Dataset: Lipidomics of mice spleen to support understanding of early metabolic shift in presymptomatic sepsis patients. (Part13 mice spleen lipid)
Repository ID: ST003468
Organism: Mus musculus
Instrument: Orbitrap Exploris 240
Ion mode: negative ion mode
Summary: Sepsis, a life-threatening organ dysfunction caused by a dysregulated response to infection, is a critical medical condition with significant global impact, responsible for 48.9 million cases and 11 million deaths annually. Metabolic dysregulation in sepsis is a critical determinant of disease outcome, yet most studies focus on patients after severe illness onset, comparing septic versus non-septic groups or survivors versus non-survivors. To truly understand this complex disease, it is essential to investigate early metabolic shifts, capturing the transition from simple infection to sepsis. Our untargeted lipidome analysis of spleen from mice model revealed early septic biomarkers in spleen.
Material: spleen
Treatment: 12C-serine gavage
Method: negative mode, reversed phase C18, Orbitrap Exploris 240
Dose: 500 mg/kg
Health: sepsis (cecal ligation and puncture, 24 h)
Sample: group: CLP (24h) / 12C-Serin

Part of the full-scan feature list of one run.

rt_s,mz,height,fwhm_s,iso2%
863,771.478,7.9e5,4,61
863,781.507,6.7e5,4,42
863,791.536,4.2e5,4,-
863,762.577,2.2e5,4,-
863,1330.212,1.8e5,3,67
863,1346.159,1.8e5,14,50
863,763.582,1.7e5,4,-
863,1344.161,1.7e5,16,-
863,1343.161,1.1e5,17,-
863,914.688,1.1e5,4,-
863,859.524,1.1e5,4,-
863,809.453,1.1e5,3,-
863,786.630,1.0e5,3,-
863,494.106,9.9e4,7,-
863,806.595,4.3e5,4,26
863,1421.176,2.5e5,8,-
863,1458.204,2.1e5,45,-
863,493.242,1.8e5,12,-
863,718.616,1.5e5,3,-
863,1373.171,1.3e5,8,-
863,646.613,1.1e5,3,-
863,647.614,1.0e5,3,-
863,800.618,9.7e4,4,-
863,1413.154,9.6e4,9,-
863,794.486,9.4e4,3,-
864,734.591,5.2e5,3,-
864,1398.235,2.8e5,11,-
864,261.892,2.0e5,11,-
864,1371.167,1.6e5,23,-
864,745.464,1.3e5,3,-
864,504.135,1.2e5,7,-
864,986.646,9.3e4,4,-
865,873.676,4.2e5,4,18
865,992.661,3.0e5,4,17
865,1345.161,2.1e5,11,-
865,679.581,1.9e5,3,-
865,914.641,1.5e5,3,-
865,941.659,9.8e4,3,-
865,850.628,1.1e5,4,-
866,1301.244,2.0e5,5,-
866,1224.229,1.4e5,4,101
866,861.705,1.0e5,5,-
866,1223.228,1.0e5,5,-
867,1310.190,5.5e5,16,-
867,1188.251,4.8e5,4,77
867,1097.201,4.3e5,4,92
867,378.918,3.7e5,93,-
867,1187.252,3.6e5,5,-
867,650.867,9.8e4,33,-
867,225.025,7.9e5,3,-
867,297.047,7.9e5,3,11
867,1474.207,7.1e5,5,-
867,1484.235,6.4e5,5,-
867,240.059,5.1e5,3,-
867,1421.346,4.3e5,3,102
867,387.097,3.4e5,3,-
867,965.194,3.3e5,4,78
867,1459.204,3.1e5,12,-
867,1099.273,3.1e5,3,87
867,1233.258,3.1e5,5,-
867,1494.265,2.4e5,5,-
867,514.893,2.2e5,18,-
867,1370.160,2.1e5,22,-
867,1408.324,2.1e5,4,-
867,1173.290,1.7e5,3,73
867,362.941,1.6e5,54,-
867,388.097,1.5e5,2,-
867,1266.231,1.3e5,8,-
867,1451.260,9.8e4,8,-
867,1026.253,9.6e4,3,-
868,1235.256,4.0e5,4,29
868,241.056,4.0e5,3,-
868,203.087,2.5e5,4,-
868,446.906,2.3e5,84,-
868,1368.152,2.0e5,22,-
868,875.145,1.4e5,4,61
868,1239.145,1.4e5,7,-
868,1298.221,1.1e5,10,-
868,1340.265,1.8e5,5,-
868,582.880,1.4e5,86,-
870,873.706,9.4e4,4,-
871,219.845,2.1e5,11,-
872,341.049,1.2e5,12,-
872,229.921,1.0e5,11,-
872,1361.209,3.9e5,7,-
872,207.837,1.5e5,11,-
872,1383.110,1.3e5,5,97
872,263.889,1.1e5,11,-
873,1285.194,3.7e5,10,56
873,261.892,1.6e5,11,-
873,205.840,1.5e5,9,-
873,1382.109,9.5e4,5,-
874,1312.204,2.9e5,20,44
874,711.625,2.4e5,4,-
874,762.622,1.2e5,4,-
874,502.138,1.1e5,11,-
874,1452.264,1.1e5,8,-
874,217.865,9.5e4,10,-
874,1157.167,7.5e5,6,-
874,684.607,3.3e5,4,39
874,1365.203,3.2e5,9,-
874,1283.194,2.5e5,7,-
874,1162.164,2.4e5,6,-
875,1160.166,5.8e5,7,-
875,1233.257,3.9e5,5,-
876,1331.306,4.8e5,4,-
876,1340.192,4.8e5,4,-
876,1352.231,4.0e5,4,60
876,1332.172,3.3e5,4,81
876,1350.232,2.8e5,4,-
876,1330.171,1.7e5,4,-
876,668.620,1.1e5,4,-
877,748.402,2.1e5,4,-
877,1301.244,2.1e5,7,-
877,1225.227,1.9e5,6,64
877,1223.227,1.3e5,6,-
877,1026.162,1.0e5,7,-
878,1097.201,2.4e5,6,-
878,1100.201,1.8e5,5,-
879,870.702,9.9e4,4,-
880,670.591,2.7e5,4,35
880,697.610,1.6e5,4,-
880,310.931,3.5e5,177,-
880,240.059,2.6e5,3,-
881,202.079,7.8e5,4,-
881,224.027,6.7e5,3,8
881,1399.235,6.4e5,11,-
881,225.025,5.5e5,3,-
881,297.047,5.4e5,3,-
881,1401.234,4.6e5,10,-
881,1293.225,3.8e5,4,-
881,1483.344,2.5e5,4,89
881,1311.198,2.4e5,15,-
881,203.087,2.3e5,4,-
881,1173.289,2.1e5,4,-
881,241.056,2.1e5,3,-
881,1495.362,1.6e5,4,98
881,1482.343,1.5e5,4,-
881,368.889,1.4e5,82,-
881,387.097,1.3e5,4,-
881,298.047,1.1e5,3,-
882,1217.134,4.8e5,4,-
882,1222.132,1.3e5,5,21
882,1435.212,9.8e4,22,-
882,395.908,9.6e4,31,-
882,1313.199,9.5e4,3,-
883,744.140,1.8e5,7,-
884,745.137,1.8e5,6,-
885,743.139,3.0e5,7,-
885,207.837,1.4e5,9,-
885,1298.172,1.2e5,3,107
885,1454.262,1.0e5,7,43
885,1375.246,9.9e4,9,-
886,1252.218,3.2e5,13,-
886,1312.210,1.7e5,13,-
886,1436.211,1.2e5,21,-
886,215.868,1.2e5,9,-
886,1400.235,4.9e5,12,-
886,713.575,4.9e5,3,-
886,1397.237,4.3e5,11,-
886,1403.236,1.2e5,12,-
886,229.921,1.0e5,9,-
887,784.403,3.0e5,5,101
887,794.432,2.2e5,5,72
887,219.845,2.1e5,10,-
887,781.562,1.8e5,4,-
887,221.842,1.5e5,9,-
887,1457.203,1.4e5,20,-
887,788.399,1.3e5,5,-
887,263.889,1.2e5,9,-
887,785.536,1.2e5,4,-
887,1277.100,1.2e5,9,-
887,712.578,1.1e5,3,-
888,502.138,1.5e5,8,57
888,1439.194,1.4e5,22,-
888,261.892,1.9e5,9,-
888,1174.290,1.3e5,4,58
888,1173.291,1.0e5,4,-
889,205.840,1.3e5,10,-
890,1301.245,2.4e5,7,-
890,1224.227,1.9e5,5,105
890,1187.251,6.9e5,6,-
890,1416.222,6.7e5,3,73
890,1097.201,3.2e5,7,96
890,1406.193,2.1e5,3,100
890,1223.226,1.4e5,5,-
890,1313.210,1.2e5,7,-
891,1414.225,3.2e5,3,-
891,1405.326,3.1e5,3,-
891,1424.253,1.8e5,3,-
891,1177.178,1.6e5,6,-
891,1405.197,1.2e5,3,-
892,1440.193,1.5e5,21,-
892,1085.128,1.5e5,5,93
892,1442.191,1.4e5,23,-
892,1027.161,9.4e4,10,34
892,1369.149,1.6e5,5,-
893,239.060,7.2e5,3,-
893,313.078,5.5e5,3,13
893,297.047,3.3e5,3,-
893,225.025,2.8e5,3,-
894,1337.268,3.7e5,16,-
894,224.027,3.5e5,3,-
894,1441.191,1.7e5,22,-
894,684.606,6.5e5,4,35
895,711.625,4.5e5,4,9
895,762.623,1.9e5,4,-
896,1443.189,1.1e5,21,-
897,502.138,1.1e5,9,72
898,219.845,1.9e5,9,-
898,1100.201,1.2e5,5,-
899,1097.201,1.6e5,5,-
899,205.840,1.6e5,9,-
899,207.837,1.6e5,9,-
900,261.892,1.6e5,9,-
900,1372.195,1.3e5,3,63
901,215.868,1.1e5,9,-
904,1490.240,9.9e4,5,81
904,313.078,3.2e5,3,14
904,297.047,2.1e5,3,-
904,743.139,1.9e5,10,59
904,225.025,1.7e5,3,-
904,696.651,1.4e5,4,-
904,776.433,1.0e5,4,-
905,239.060,4.5e5,4,-
905,224.027,2.3e5,3,-
908,1278.301,1.2e5,11,71
908,1395.932,1.2e5,5,41
910,1471.961,4.4e5,7,-
910,1493.947,1.0e5,4,-
910,1421.949,6.7e5,5,40
910,1443.932,2.1e5,4,51
911,207.837,1.5e5,9,-
911,215.868,1.2e5,9,-
911,229.921,1.1e5,9,-
912,261.892,2.0e5,8,-
912,502.138,1.6e5,7,82
912,205.840,1.5e5,8,-
912,219.845,2.6e5,9,-
912,221.842,2.0e5,7,-
912,263.889,1.3e5,8,-
912,492.109,1.2e5,7,92
913,1469.946,5.8e5,5,-
915,239.060,3.7e5,4,-
915,313.078,2.1e5,5,-
915,224.027,1.8e5,4,-
915,297.047,1.4e5,4,-
915,225.025,1.3e5,3,-
917,1473.980,4.4e5,5,46
918,733.613,1.1e5,3,-
923,341.049,1.0e5,51,-
924,1445.946,1.0e5,5,-
925,1423.964,3.1e5,5,43
925,239.060,2.6e5,5,-
925,224.027,1.2e5,3,-
925,225.025,9.4e4,3,-
927,1471.962,3.5e5,5,-
929,1475.996,4.3e5,5,44
935,223.028,4.8e5,4,-
939,1425.980,1.3e5,6,43
939,1451.995,5.2e5,5,43
940,1473.978,1.5e5,5,-
941,1478.011,2.2e5,5,41
943,223.028,3.2e5,5,-
953,1454.011,1.1e5,5,37
969,207.837,1.5e5,108,-
971,493.242,1.5e5,93,-
1001,502.138,1.5e5,256,-
1013,377.273,1.3e5,261,-
1013,494.106,1.0e5,195,-
1014,919.709,1.1e5,10,-
1147,504.135,1.1e5,278,-
1161,379.156,1.0e5,215,-
1167,231.932,2.1e5,207,-
1177,299.919,1.2e5,155,-
1179,393.171,1.1e5,227,-
1202,296.890,1.2e5,217,-
1212,308.917,1.2e5,119,-
1228,333.938,2.3e5,199,-
1239,401.925,1.6e5,142,-
1239,568.840,9.6e4,109,-
1241,469.913,1.4e5,128,-
1241,212.911,1.0e5,74,-
1245,323.909,1.3e5,199,-
1245,265.951,2.1e5,151,-
1251,595.859,9.3e4,113,-
1252,240.929,1.0e5,163,-
1255,435.894,1.3e5,108,-
1258,238.932,3.2e5,232,-
1258,306.919,3.7e5,217,-
1258,442.894,2.6e5,101,-
1258,367.906,2.1e5,145,-
1258,605.888,1.4e5,99,-
1258,663.846,9.7e4,95,-
1258,580.866,9.5e4,40,-
1259,578.869,2.7e5,87,-
1259,537.901,1.5e5,107,-
1259,850.818,1.4e5,7,-
1259,673.875,1.1e5,76,-
1259,648.854,1.0e5,8,-
1259,444.891,9.7e4,68,-
1260,510.881,2.9e5,88,-
1260,646.856,2.6e5,12,-
1260,374.906,2.6e5,124,-
1260,730.820,1.2e5,9,-
1260,439.888,3.4e5,8,-
1260,507.876,2.3e5,9,-
1260,343.994,2.2e5,15,-
1260,215.868,1.4e5,96,-
1260,983.786,1.1e5,5,-
1260,217.865,1.1e5,9,-
1260,974.828,1.1e5,4,-
1260,556.874,9.6e4,5,-
1261,792.860,4.6e5,5,-
1261,634.890,4.1e5,6,21
1261,371.901,3.9e5,9,-
1261,860.846,3.9e5,4,-
1261,203.087,3.3e5,8,-
1261,498.916,3.1e5,7,22
1261,928.835,2.7e5,4,-
1261,643.850,2.2e5,5,-
1261,714.843,2.2e5,7,-
1261,575.863,2.1e5,6,-
1261,711.838,2.1e5,5,-
1261,838.852,2.1e5,5,-
1261,779.824,1.9e5,5,-
1261,782.830,1.8e5,5,-
1261,996.823,1.4e5,5,-
1261,906.839,1.4e5,3,-
1261,915.798,1.3e5,3,-
1261,847.811,1.3e5,5,-
1261,503.881,1.3e5,25,-
1261,918.804,1.2e5,9,-
1261,986.790,1.0e5,5,-
1261,795.798,9.9e4,6,-
1261,376.903,9.9e4,99,-
1261,689.845,9.5e4,4,-
1261,900.822,9.5e4,6,-
1261,1126.775,9.4e4,4,-
1262,724.872,6.8e5,5,-
1262,566.903,4.5e5,7,16
1262,740.846,3.9e5,5,-
1262,536.884,3.8e5,5,-
1262,786.841,3.7e5,6,-
1262,702.878,3.4e5,5,14
1262,808.834,2.9e5,6,-
1262,770.865,2.6e5,6,-
1262,922.816,2.1e5,5,-
1262,400.909,1.7e5,6,-
1262,332.922,1.4e5,5,-
1262,824.808,1.3e5,6,-
1262,892.796,1.2e5,4,60
1262,756.821,1.2e5,5,-
1262,1002.770,1.1e5,5,-
1262,203.074,1.1e5,7,-
1262,1064.811,1.1e5,5,-
1262,960.782,1.1e5,4,-
1262,688.833,1.1e5,5,-
1262,1042.816,9.7e4,4,-
1262,1080.783,9.5e4,3,-
1262,1058.790,9.4e4,6,-
1262,844.802,9.3e4,8,-
1262,582.880,5.9e5,7,-
1262,604.871,5.5e5,5,-
1262,718.854,4.2e5,7,-
1262,430.928,3.9e5,8,-
1262,672.859,3.6e5,5,-
1262,854.829,2.9e5,5,-
1262,876.820,2.5e5,5,-
1262,802.817,2.2e5,5,-
1262,944.809,1.9e5,5,-
1262,1012.796,1.7e5,4,-
1262,870.803,1.5e5,5,-
1262,866.795,1.5e5,5,-
1262,696.860,1.4e5,9,-
1262,990.805,1.4e5,5,-
1262,938.792,1.4e5,4,-
1262,628.873,1.2e5,11,-
1262,848.812,1.2e5,7,-
1262,980.778,1.2e5,5,-
1262,530.867,1.1e5,9,-
1262,776.815,1.1e5,8,-
1262,934.782,1.1e5,7,-
1262,727.812,1.0e5,7,-
1263,514.893,5.3e5,7,-
1263,650.867,5.3e5,7,-
1263,468.897,3.3e5,6,-
1263,666.841,2.0e5,7,-
1263,734.829,1.9e5,6,-
1263,764.848,1.3e5,7,-
1263,640.841,1.1e5,9,-
1263,798.808,1.1e5,9,-
1263,708.828,1.1e5,7,-
1264,446.905,3.5e5,11,-
1264,322.904,1.5e5,8,-
1264,916.799,1.2e5,7,-
1264,912.786,1.0e5,6,-
1264,662.831,1.0e5,30,-
1264,378.918,6.7e5,11,-
1264,254.917,2.1e5,9,-
